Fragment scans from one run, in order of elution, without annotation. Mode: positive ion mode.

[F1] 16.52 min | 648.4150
218.921 / 190
226.965 / 453
234.896 / 200
252.241 / 295
280.258 / 274
477.153 / 411
513.185 / 211
633.586 / 263
643.185 / 190
648.408 / 1000

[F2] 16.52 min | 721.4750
158.973 / 104
198.161 / 155
247.162 / 51
316.145 / 51
443.228 / 48
480.416 / 83
637.619 / 69
653.185 / 141
681.410 / 67
699.456 / 69
704.864 / 83
706.138 / 69
711.097 / 139
721.485 / 1000

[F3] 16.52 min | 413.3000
90.973 / 1000
90.981 / 375
100.112 / 833
107.972 / 417
158.963 / 917
193.092 / 437
203.021 / 375
226.949 / 437
235.009 / 396
235.050 / 500
235.102 / 417
290.227 / 833

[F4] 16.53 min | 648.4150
174.951 / 788
210.985 / 576
216.924 / 910
355.039 / 758
360.215 / 1000
384.966 / 637
405.020 / 637
455.246 / 970
552.123 / 970
581.442 / 606
607.384 / 576
607.491 / 667
626.121 / 606
631.180 / 697

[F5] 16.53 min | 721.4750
218.918 / 215
245.958 / 66
325.020 / 89
328.931 / 63
364.948 / 135
381.911 / 66
464.896 / 60
479.853 / 75
550.988 / 72
619.653 / 69
670.439 / 72
698.845 / 72
703.595 / 72
721.469 / 1000

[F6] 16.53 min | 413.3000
80.947 / 244
103.983 / 209
119.086 / 244
158.967 / 1000
168.062 / 407
180.139 / 268
206.100 / 268
216.111 / 233
226.951 / 396
248.122 / 291
252.983 / 326
341.262 / 209
343.348 / 442
367.227 / 233

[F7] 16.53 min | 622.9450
216.926 / 873
217.081 / 251
226.951 / 1000
283.975 / 287
284.954 / 251
296.997 / 311
352.909 / 502
395.095 / 287
420.089 / 478
420.931 / 299
528.498 / 287
598.384 / 359
608.890 / 287
619.403 / 263

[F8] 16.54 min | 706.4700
299.050 / 375
359.848 / 875
396.245 / 375
582.872 / 766
586.537 / 391
606.915 / 578
621.487 / 406
649.083 / 375
664.794 / 469
670.582 / 453
674.445 / 406
680.649 / 391
684.501 / 688
687.983 / 1000

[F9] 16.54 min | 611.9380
165.934 / 800
226.950 / 822
243.943 / 422
288.911 / 600
288.934 / 956
341.096 / 1000
353.052 / 489
429.938 / 733
519.497 / 489
527.731 / 533
583.318 / 689
587.146 / 934
596.372 / 556
603.369 / 667

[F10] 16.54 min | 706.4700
107.968 / 17
242.925 / 16
304.898 / 20
306.895 / 23
367.798 / 15
434.862 / 15
448.142 / 14
474.032 / 46
529.057 / 15
663.674 / 19
692.446 / 15
692.965 / 14
696.227 / 16
706.478 / 1000

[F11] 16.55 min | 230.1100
107.057 / 49
107.064 / 76
121.081 / 57
125.075 / 24
131.059 / 80
131.065 / 58
148.088 / 1000
149.070 / 161
149.080 / 65
149.090 / 100
172.093 / 47
173.091 / 25
189.115 / 145

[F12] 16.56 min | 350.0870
170.930 / 27
186.009 / 59
210.006 / 76
210.017 / 151
211.002 / 83
211.018 / 32
220.885 / 47
227.037 / 159
227.051 / 28
251.037 / 31
268.061 / 1000
268.077 / 174
269.074 / 58
270.059 / 37

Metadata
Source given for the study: cover crops
Preparation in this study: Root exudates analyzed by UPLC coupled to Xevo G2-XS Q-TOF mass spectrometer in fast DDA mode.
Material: root exudate
Title: CoverCrop RootExudates LCMS/MS DDA
